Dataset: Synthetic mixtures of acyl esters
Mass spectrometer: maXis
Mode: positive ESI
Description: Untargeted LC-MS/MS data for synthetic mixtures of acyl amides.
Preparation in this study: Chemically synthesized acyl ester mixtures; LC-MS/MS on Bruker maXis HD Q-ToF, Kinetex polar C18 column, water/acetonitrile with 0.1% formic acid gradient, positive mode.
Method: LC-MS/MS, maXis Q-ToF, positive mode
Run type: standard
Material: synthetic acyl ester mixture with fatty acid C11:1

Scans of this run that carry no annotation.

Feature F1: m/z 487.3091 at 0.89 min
> mass = 159.1180; height = 5
> mass = 213.1625; height = 9
> mass = 245.1524; height = 8
> mass = 319.2422; height = 4
> mass = 337.2518; height = 6
> mass = 355.2630; height = 100
> mass = 356.2690; height = 27
> mass = 373.2741; height = 13

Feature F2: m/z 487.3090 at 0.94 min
> mass = 145.0988; height = 6
> mass = 159.1191; height = 5
> mass = 213.1640; height = 7
> mass = 227.1792; height = 4
> mass = 245.1532; height = 9
> mass = 319.2413; height = 4
> mass = 337.2555; height = 6
> mass = 355.2642; height = 100
> mass = 356.2662; height = 28
> mass = 357.2692; height = 6
> mass = 373.2732; height = 11

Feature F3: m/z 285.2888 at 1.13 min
> mass = 183.1735; height = 10
> mass = 240.2334; height = 100
> mass = 241.2389; height = 13
> mass = 285.2921; height = 9

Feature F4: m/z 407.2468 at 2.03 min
> mass = 223.0990; height = 27
> mass = 241.1104; height = 47
> mass = 242.1166; height = 8
> mass = 259.1220; height = 100
> mass = 260.1256; height = 17
> mass = 351.1387; height = 4

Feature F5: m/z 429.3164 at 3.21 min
> mass = 152.0620; height = 6
> mass = 247.0522; height = 5
> mass = 265.0609; height = 5
> mass = 337.1843; height = 6
> mass = 355.1094; height = 100
> mass = 429.3175; height = 54

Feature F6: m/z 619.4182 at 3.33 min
> mass = 321.2030; height = 100
> mass = 322.2070; height = 19
> mass = 331.9510; height = 4
> mass = 393.9730; height = 8
> mass = 413.9780; height = 9
> mass = 415.9719; height = 6
> mass = 455.9869; height = 6
> mass = 475.9926; height = 11
> mass = 477.9865; height = 17
> mass = 540.0040; height = 49
> mass = 558.0165; height = 19

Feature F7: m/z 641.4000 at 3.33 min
> mass = 229.1173; height = 100
> mass = 230.1203; height = 10
> mass = 343.1852; height = 63
> mass = 344.1897; height = 13

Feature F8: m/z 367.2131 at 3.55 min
> mass = 153.0688; height = 8
> mass = 165.0685; height = 44
> mass = 166.0759; height = 100
> mass = 167.0829; height = 19
> mass = 179.0854; height = 20
> mass = 180.0925; height = 26
> mass = 181.0994; height = 25
> mass = 196.0873; height = 8
> mass = 199.1102; height = 9
> mass = 243.0560; height = 29
> mass = 255.1145; height = 14
> mass = 256.1222; height = 13
> mass = 261.0682; height = 55
> mass = 279.0759; height = 26

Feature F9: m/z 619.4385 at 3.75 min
> mass = 291.9375; height = 6
> mass = 331.9536; height = 8
> mass = 351.9629; height = 6
> mass = 393.9707; height = 23
> mass = 413.9776; height = 12
> mass = 415.9695; height = 9
> mass = 455.9883; height = 17
> mass = 457.9824; height = 7
> mass = 475.9902; height = 17
> mass = 477.9872; height = 40
> mass = 540.0056; height = 100
> mass = 541.0110; height = 7
> mass = 558.0159; height = 29
> mass = 619.4391; height = 63

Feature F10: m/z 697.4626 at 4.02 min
> mass = 187.0696; height = 8
> mass = 229.1174; height = 100
> mass = 230.1201; height = 11
> mass = 371.2169; height = 88
> mass = 372.2202; height = 21

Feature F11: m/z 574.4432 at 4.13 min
> mass = 159.1156; height = 15
> mass = 185.1325; height = 11
> mass = 199.1463; height = 9
> mass = 209.1325; height = 25
> mass = 213.1628; height = 16
> mass = 227.1442; height = 27
> mass = 227.1777; height = 12
> mass = 229.1571; height = 11
> mass = 319.2417; height = 31
> mass = 320.2403; height = 10
> mass = 337.2517; height = 88
> mass = 338.2556; height = 24
> mass = 354.2796; height = 100
> mass = 355.2843; height = 23

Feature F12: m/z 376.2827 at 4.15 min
> mass = 285.0057; height = 4
> mass = 374.2758; height = 15
> mass = 376.2838; height = 100

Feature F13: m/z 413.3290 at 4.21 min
> mass = 147.1178; height = 10
> mass = 149.1314; height = 10
> mass = 159.1194; height = 3
> mass = 161.1344; height = 3
> mass = 163.1108; height = 4
> mass = 163.1452; height = 3
> mass = 167.1410; height = 4
> mass = 177.1627; height = 3
> mass = 201.1609; height = 4
> mass = 215.1771; height = 8
> mass = 275.1591; height = 3
> mass = 303.2315; height = 3
> mass = 311.1884; height = 3
> mass = 413.3269; height = 100

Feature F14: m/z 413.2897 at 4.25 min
> mass = 149.1330; height = 100
> mass = 150.1374; height = 24
> mass = 167.1410; height = 28
> mass = 201.1632; height = 12
> mass = 227.1640; height = 25
> mass = 283.1150; height = 13

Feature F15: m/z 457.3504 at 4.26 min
> mass = 159.0384; height = 2
> mass = 229.1178; height = 13
> mass = 230.1195; height = 2
> mass = 343.1866; height = 6
> mass = 457.3500; height = 100

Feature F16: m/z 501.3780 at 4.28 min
> mass = 289.1110; height = 4
> mass = 343.1938; height = 44
> mass = 344.1985; height = 11
> mass = 361.2044; height = 10
> mass = 501.3753; height = 100

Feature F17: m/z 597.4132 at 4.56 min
> mass = 355.2629; height = 5
> mass = 413.2667; height = 86
> mass = 414.2693; height = 23
> mass = 415.2712; height = 4
> mass = 431.2764; height = 8
> mass = 597.4122; height = 100

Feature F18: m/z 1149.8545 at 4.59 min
> mass = 355.2632; height = 100
> mass = 356.2662; height = 25
> mass = 373.2736; height = 13
> mass = 539.4103; height = 4

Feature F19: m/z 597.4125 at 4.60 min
> mass = 413.2662; height = 96
> mass = 414.2690; height = 20
> mass = 431.2773; height = 8
> mass = 597.4134; height = 100

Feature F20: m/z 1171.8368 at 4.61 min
> mass = 355.2686; height = 5
> mass = 413.2664; height = 5
> mass = 593.4589; height = 4
> mass = 597.4136; height = 100
> mass = 598.4120; height = 41
> mass = 599.4172; height = 11

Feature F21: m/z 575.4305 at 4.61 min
> mass = 159.1157; height = 4
> mass = 213.1633; height = 5
> mass = 245.1519; height = 6
> mass = 259.1711; height = 4
> mass = 319.2399; height = 4
> mass = 337.2542; height = 9
> mass = 343.2118; height = 5
> mass = 355.2646; height = 100
> mass = 356.2657; height = 34
> mass = 357.2738; height = 5
> mass = 373.2715; height = 6

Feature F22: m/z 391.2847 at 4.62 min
> mass = 184.1684; height = 63
> mass = 206.1526; height = 100
> mass = 210.1812; height = 34
> mass = 325.2002; height = 35
> mass = 345.2073; height = 38
> mass = 363.2305; height = 29

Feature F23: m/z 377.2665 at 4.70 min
> mass = 223.0973; height = 6
> mass = 227.0916; height = 7
> mass = 241.1119; height = 6
> mass = 245.1051; height = 4
> mass = 259.1212; height = 18
> mass = 260.1219; height = 7
> mass = 377.2669; height = 100

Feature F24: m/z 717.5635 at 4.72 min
> mass = 209.0818; height = 7
> mass = 361.2920; height = 62
> mass = 362.2960; height = 13
> mass = 363.1781; height = 7
> mass = 363.2173; height = 8
> mass = 363.2867; height = 100
> mass = 364.2919; height = 27
> mass = 365.1612; height = 20
> mass = 365.1969; height = 11
> mass = 365.2879; height = 9
> mass = 367.1339; height = 7
> mass = 367.1719; height = 11
> mass = 367.2059; height = 7
> mass = 378.2692; height = 8

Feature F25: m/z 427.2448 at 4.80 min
> mass = 237.1124; height = 6
> mass = 366.1915; height = 5
> mass = 427.2458; height = 100

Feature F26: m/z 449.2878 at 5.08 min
> mass = 265.1411; height = 39
> mass = 266.1454; height = 6
> mass = 321.2043; height = 19
> mass = 322.2051; height = 3
> mass = 405.2620; height = 2
> mass = 447.3079; height = 10
> mass = 449.2877; height = 100

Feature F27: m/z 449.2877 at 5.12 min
> mass = 195.0995; height = 2
> mass = 207.1007; height = 2
> mass = 221.1125; height = 2
> mass = 263.1649; height = 2
> mass = 265.1415; height = 41
> mass = 265.1796; height = 2
> mass = 266.1478; height = 6
> mass = 277.1416; height = 2
> mass = 321.2034; height = 16
> mass = 322.2041; height = 4
> mass = 405.2668; height = 3
> mass = 447.2352; height = 2
> mass = 447.3068; height = 22
> mass = 449.2881; height = 100

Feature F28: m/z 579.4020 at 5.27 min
> mass = 395.2558; height = 38
> mass = 396.2592; height = 10
> mass = 397.2617; height = 2
> mass = 579.4026; height = 100

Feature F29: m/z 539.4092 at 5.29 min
> mass = 145.1012; height = 8
> mass = 147.1157; height = 8
> mass = 199.1459; height = 8
> mass = 209.1324; height = 9
> mass = 211.1514; height = 8
> mass = 213.1645; height = 12
> mass = 227.1418; height = 8
> mass = 227.1790; height = 12
> mass = 245.1517; height = 15
> mass = 247.1659; height = 10
> mass = 273.1847; height = 7
> mass = 337.2548; height = 14
> mass = 355.2631; height = 100
> mass = 356.2674; height = 29

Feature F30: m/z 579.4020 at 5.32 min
> mass = 181.0822; height = 3
> mass = 207.1031; height = 2
> mass = 221.1136; height = 3
> mass = 223.0928; height = 4
> mass = 395.2552; height = 56
> mass = 396.2576; height = 14
> mass = 405.3025; height = 2
> mass = 576.4149; height = 3
> mass = 577.4449; height = 5
> mass = 579.4022; height = 100

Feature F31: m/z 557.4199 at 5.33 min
> mass = 145.1008; height = 7
> mass = 147.1156; height = 7
> mass = 197.0787; height = 6
> mass = 213.1631; height = 10
> mass = 227.1497; height = 7
> mass = 237.1071; height = 8
> mass = 245.1514; height = 13
> mass = 247.1662; height = 9
> mass = 254.2020; height = 6
> mass = 319.2454; height = 8
> mass = 337.2534; height = 7
> mass = 338.2588; height = 6
> mass = 355.2620; height = 100
> mass = 356.2635; height = 29

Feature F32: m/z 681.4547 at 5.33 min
> mass = 193.0825; height = 2
> mass = 209.0814; height = 1
> mass = 211.1694; height = 2
> mass = 237.1081; height = 2
> mass = 251.1222; height = 2
> mass = 295.1217; height = 2
> mass = 297.1012; height = 2
> mass = 297.1313; height = 3
> mass = 297.1657; height = 2
> mass = 299.1459; height = 2
> mass = 307.1531; height = 2
> mass = 678.4794; height = 2
> mass = 679.4509; height = 2
> mass = 681.4536; height = 100

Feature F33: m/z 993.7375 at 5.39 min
> mass = 403.1960; height = 5
> mass = 427.2854; height = 13
> mass = 428.2886; height = 5
> mass = 611.4268; height = 100
> mass = 612.4324; height = 45
> mass = 613.4371; height = 8

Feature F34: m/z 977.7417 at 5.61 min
> mass = 397.2707; height = 8
> mass = 419.3134; height = 48
> mass = 420.3168; height = 11
> mass = 581.4175; height = 100
> mass = 582.4213; height = 36
> mass = 583.4235; height = 8

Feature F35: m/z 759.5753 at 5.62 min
> mass = 355.2600; height = 9
> mass = 363.1404; height = 6
> mass = 363.1743; height = 5
> mass = 364.2890; height = 5
> mass = 365.1572; height = 14
> mass = 365.1944; height = 6
> mass = 367.1739; height = 7
> mass = 391.2813; height = 100
> mass = 392.2828; height = 29
> mass = 393.2967; height = 4
> mass = 419.3099; height = 6

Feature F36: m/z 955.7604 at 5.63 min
> mass = 149.1315; height = 18
> mass = 161.1328; height = 6
> mass = 167.1433; height = 18
> mass = 177.1635; height = 21
> mass = 185.1530; height = 15
> mass = 195.1742; height = 55
> mass = 196.1762; height = 7
> mass = 213.1833; height = 25
> mass = 275.1998; height = 9
> mass = 339.2690; height = 6
> mass = 357.2787; height = 100
> mass = 358.2828; height = 28
> mass = 563.3528; height = 8
> mass = 953.6700; height = 7

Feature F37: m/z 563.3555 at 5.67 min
> mass = 229.1209; height = 4
> mass = 251.1238; height = 15
> mass = 265.1411; height = 54
> mass = 266.1436; height = 8
> mass = 321.2030; height = 18
> mass = 322.2065; height = 5
> mass = 345.2384; height = 3
> mass = 379.2104; height = 39
> mass = 380.2148; height = 10
> mass = 435.2729; height = 29
> mass = 436.2765; height = 10
> mass = 561.3962; height = 11
> mass = 563.3576; height = 100

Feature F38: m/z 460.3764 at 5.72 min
> mass = 179.1046; height = 4
> mass = 196.1058; height = 3
> mass = 279.1621; height = 5
> mass = 457.3513; height = 9
> mass = 458.3528; height = 4
> mass = 460.3778; height = 100

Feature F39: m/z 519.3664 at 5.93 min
> mass = 475.3404; height = 13
> mass = 476.3413; height = 4
> mass = 517.3867; height = 100
> mass = 519.3726; height = 12

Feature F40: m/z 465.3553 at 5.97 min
> mass = 181.0811; height = 3
> mass = 197.0802; height = 4
> mass = 197.1157; height = 4
> mass = 209.0796; height = 4
> mass = 211.1324; height = 5
> mass = 221.1186; height = 3
> mass = 253.1764; height = 6
> mass = 282.2785; height = 10
> mass = 300.1639; height = 16
> mass = 300.2894; height = 18
> mass = 301.2898; height = 4
> mass = 462.3655; height = 6
> mass = 463.2699; height = 4
> mass = 465.3553; height = 100

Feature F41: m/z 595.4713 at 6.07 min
> mass = 145.1014; height = 11
> mass = 185.1317; height = 13
> mass = 199.1483; height = 16
> mass = 209.1308; height = 11
> mass = 211.1482; height = 15
> mass = 213.1633; height = 14
> mass = 227.1440; height = 16
> mass = 227.1794; height = 15
> mass = 245.1530; height = 12
> mass = 319.2417; height = 18
> mass = 337.2521; height = 38
> mass = 355.2643; height = 11
> mass = 411.3255; height = 100
> mass = 412.3275; height = 26

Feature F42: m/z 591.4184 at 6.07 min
> mass = 199.1473; height = 29
> mass = 213.1643; height = 26
> mass = 227.1440; height = 20
> mass = 251.1235; height = 19
> mass = 265.1468; height = 12
> mass = 269.1352; height = 19
> mass = 293.1749; height = 36
> mass = 319.2417; height = 22
> mass = 337.2536; height = 26
> mass = 355.2630; height = 11
> mass = 407.2387; height = 28
> mass = 411.3273; height = 100
> mass = 549.3401; height = 10
> mass = 589.4241; height = 57

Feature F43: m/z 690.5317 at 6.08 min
> mass = 211.1478; height = 5
> mass = 213.1628; height = 4
> mass = 227.1429; height = 7
> mass = 295.1159; height = 4
> mass = 319.2417; height = 8
> mass = 337.2529; height = 19
> mass = 338.2545; height = 7
> mass = 355.2618; height = 5
> mass = 411.3253; height = 100
> mass = 412.3296; height = 30
> mass = 429.3368; height = 8

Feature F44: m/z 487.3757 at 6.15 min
> mass = 153.1268; height = 5
> mass = 171.1017; height = 2
> mass = 181.0813; height = 2
> mass = 185.1556; height = 3
> mass = 195.0989; height = 2
> mass = 207.1363; height = 3
> mass = 209.0764; height = 3
> mass = 303.2281; height = 10
> mass = 304.2354; height = 2
> mass = 353.1539; height = 2
> mass = 485.3871; height = 2
> mass = 487.3702; height = 100

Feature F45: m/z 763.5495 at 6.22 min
> mass = 179.1054; height = 3
> mass = 195.0985; height = 3
> mass = 207.1390; height = 3
> mass = 253.1111; height = 3
> mass = 295.1472; height = 3
> mass = 307.1591; height = 3
> mass = 309.1190; height = 3
> mass = 355.2599; height = 4
> mass = 356.2639; height = 4
> mass = 395.2560; height = 19
> mass = 396.2594; height = 6
> mass = 579.4023; height = 35
> mass = 580.4080; height = 14
> mass = 763.5494; height = 100

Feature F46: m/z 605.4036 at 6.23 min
> mass = 251.1255; height = 11
> mass = 252.1292; height = 2
> mass = 307.1887; height = 42
> mass = 308.1919; height = 7
> mass = 321.2031; height = 9
> mass = 322.2066; height = 2
> mass = 421.2561; height = 34
> mass = 422.2599; height = 8
> mass = 435.2725; height = 25
> mass = 436.2758; height = 7
> mass = 605.4040; height = 100

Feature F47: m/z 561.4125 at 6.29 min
> mass = 155.0662; height = 2
> mass = 269.1350; height = 6
> mass = 433.3270; height = 3
> mass = 447.3446; height = 41
> mass = 448.3478; height = 9
> mass = 449.3482; height = 2
> mass = 523.3574; height = 2
> mass = 559.3922; height = 3
> mass = 559.4714; height = 6
> mass = 561.4115; height = 100

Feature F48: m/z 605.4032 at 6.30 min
> mass = 149.1290; height = 11
> mass = 153.1257; height = 13
> mass = 229.1184; height = 52
> mass = 243.1327; height = 13
> mass = 265.1397; height = 15
> mass = 307.1880; height = 22
> mass = 308.1974; height = 14
> mass = 397.3125; height = 11
> mass = 399.2498; height = 15
> mass = 421.2584; height = 24
> mass = 435.2716; height = 11
> mass = 603.4265; height = 12
> mass = 603.4924; height = 15
> mass = 605.4105; height = 100

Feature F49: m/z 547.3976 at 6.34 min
> mass = 149.1316; height = 3
> mass = 297.2557; height = 3
> mass = 333.2805; height = 5
> mass = 361.2719; height = 2
> mass = 363.2495; height = 12
> mass = 363.2881; height = 11
> mass = 364.2500; height = 3
> mass = 391.2817; height = 3
> mass = 405.2953; height = 23
> mass = 406.3001; height = 6
> mass = 473.3669; height = 2
> mass = 544.4077; height = 3
> mass = 545.4040; height = 33
> mass = 547.3994; height = 100

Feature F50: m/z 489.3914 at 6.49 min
> mass = 305.2410; height = 10
> mass = 308.2968; height = 28
> mass = 309.2982; height = 5
> mass = 487.3615; height = 100
> mass = 489.3940; height = 74

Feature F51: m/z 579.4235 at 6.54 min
> mass = 155.0668; height = 7
> mass = 207.1771; height = 5
> mass = 229.1184; height = 13
> mass = 235.1313; height = 3
> mass = 269.1369; height = 52
> mass = 270.1382; height = 3
> mass = 393.2983; height = 6
> mass = 447.3431; height = 31
> mass = 448.3539; height = 8
> mass = 537.3779; height = 11
> mass = 538.3759; height = 5
> mass = 576.4122; height = 11
> mass = 577.3934; height = 6
> mass = 579.4222; height = 100

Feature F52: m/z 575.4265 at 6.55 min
> mass = 153.1273; height = 71
> mass = 207.1742; height = 51
> mass = 209.0796; height = 35
> mass = 269.1368; height = 97
> mass = 305.2476; height = 38
> mass = 329.1576; height = 34
> mass = 393.3018; height = 71
> mass = 394.3021; height = 33
> mass = 405.3018; height = 33
> mass = 447.3425; height = 69
> mass = 537.3724; height = 59
> mass = 573.3112; height = 62
> mass = 573.3951; height = 34
> mass = 573.4835; height = 100

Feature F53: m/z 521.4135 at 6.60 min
> mass = 149.1323; height = 1
> mass = 183.0583; height = 1
> mass = 193.0836; height = 1
> mass = 237.1109; height = 1
> mass = 309.1997; height = 1
> mass = 391.2819; height = 1
> mass = 461.3630; height = 1
> mass = 462.3613; height = 1
> mass = 479.3707; height = 7
> mass = 480.3705; height = 2
> mass = 518.3779; height = 2
> mass = 519.2806; height = 1
> mass = 519.3638; height = 2
> mass = 521.4170; height = 100

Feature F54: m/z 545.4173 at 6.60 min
> mass = 195.1037; height = 40
> mass = 207.0999; height = 31
> mass = 211.1694; height = 100
> mass = 221.1157; height = 75
> mass = 279.1580; height = 46
> mass = 321.2399; height = 57
> mass = 363.2872; height = 64
> mass = 433.3271; height = 53
> mass = 434.3343; height = 33
> mass = 461.3677; height = 34
> mass = 543.2573; height = 25
> mass = 543.2996; height = 28
> mass = 543.3903; height = 41
> mass = 543.4697; height = 63

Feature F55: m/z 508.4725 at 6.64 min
> mass = 235.1322; height = 6
> mass = 237.1448; height = 9
> mass = 251.1272; height = 6
> mass = 267.1215; height = 7
> mass = 268.2608; height = 6
> mass = 310.3074; height = 12
> mass = 324.3242; height = 99
> mass = 325.3279; height = 34
> mass = 328.3183; height = 7
> mass = 342.3367; height = 100
> mass = 343.3406; height = 23
> mass = 344.3427; height = 12
> mass = 505.2933; height = 7
> mass = 505.3853; height = 6

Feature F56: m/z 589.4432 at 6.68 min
> mass = 181.0838; height = 3
> mass = 211.1678; height = 28
> mass = 212.1694; height = 11
> mass = 329.1566; height = 3
> mass = 403.2579; height = 5
> mass = 405.2946; height = 3
> mass = 447.3438; height = 35
> mass = 448.3488; height = 7
> mass = 587.4077; height = 4
> mass = 587.4643; height = 4
> mass = 587.5053; height = 7
> mass = 589.4390; height = 100

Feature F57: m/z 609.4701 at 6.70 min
> mass = 179.0709; height = 3
> mass = 181.0843; height = 3
> mass = 205.1217; height = 3
> mass = 251.1270; height = 3
> mass = 311.1433; height = 3
> mass = 325.1631; height = 4
> mass = 341.1563; height = 3
> mass = 365.1556; height = 3
> mass = 423.3059; height = 6
> mass = 573.4161; height = 6
> mass = 606.4280; height = 10
> mass = 607.4561; height = 18
> mass = 609.4716; height = 100

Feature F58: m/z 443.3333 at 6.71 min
> mass = 152.1099; height = 4
> mass = 181.0853; height = 4
> mass = 183.0606; height = 4
> mass = 193.0831; height = 3
> mass = 195.0979; height = 3
> mass = 211.1687; height = 13
> mass = 223.0954; height = 3
> mass = 255.1189; height = 3
> mass = 293.1359; height = 3
> mass = 443.3361; height = 100

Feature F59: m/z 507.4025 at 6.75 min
> mass = 193.0829; height = 4
> mass = 195.0994; height = 3
> mass = 209.0799; height = 6
> mass = 221.1189; height = 4
> mass = 235.1254; height = 3
> mass = 267.1188; height = 4
> mass = 279.1918; height = 10
> mass = 309.2415; height = 3
> mass = 333.2725; height = 3
> mass = 465.3524; height = 3
> mass = 504.4194; height = 5
> mass = 505.3375; height = 3
> mass = 505.4043; height = 4
> mass = 507.4023; height = 100

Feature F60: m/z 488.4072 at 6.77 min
> mass = 179.0668; height = 1
> mass = 275.1992; height = 1
> mass = 282.2794; height = 11
> mass = 283.2812; height = 2
> mass = 304.2604; height = 9
> mass = 305.2679; height = 3
> mass = 488.4076; height = 100
